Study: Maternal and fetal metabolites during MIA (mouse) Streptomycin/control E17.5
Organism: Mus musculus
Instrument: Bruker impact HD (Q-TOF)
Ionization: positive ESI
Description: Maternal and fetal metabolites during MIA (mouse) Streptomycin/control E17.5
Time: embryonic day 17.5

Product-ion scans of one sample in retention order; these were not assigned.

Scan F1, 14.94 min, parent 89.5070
Peak m/z     I
77.999       7
86.006       11
87.004       100

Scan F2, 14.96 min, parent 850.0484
Peak m/z     I
228.143      7
237.968      4
245.939      6
255.977      5
285.001      5
290.794      5
319.935      6
337.946      5
357.923      5
359.948      5
388.983      5
428.394      6
431.950      7
451.955      8
523.938      5
543.950      6
563.960      17
583.973      5
675.984      17
676.987      5
694.005      11
771.987      6
795.579      5
807.909      5
807.997      100
808.633      5
809.005      26
850.050      89

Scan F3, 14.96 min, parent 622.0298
Peak m/z     I
208.927      7
244.929      6
245.940      7
247.931      11
265.948      11
274.921      10
275.941      7
287.944      11
288.926      11
309.960      12
310.939      7
331.951      8
333.925      9
333.952      13
342.769      7
352.939      12
388.173      8
393.964      7
413.966      11
486.554      10
488.938      7
522.218      8
526.557      12
540.015      12
540.202      7
559.751      8
588.164      7
622.025      100

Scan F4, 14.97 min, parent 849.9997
Peak m/z     I
116.032      7
173.990      17
175.988      10
212.913      10
236.957      8
245.937      20
246.896      8
282.883      7
319.926      7
337.947      9
431.942      11
451.951      14
452.942      8
533.602      8
533.878      10
543.961      10
563.953      24
655.986      9
675.945      8
675.987      20
694.019      13
732.205      7
736.862      7
766.875      8
787.555      8
804.418      8
807.994      100
809.007      28
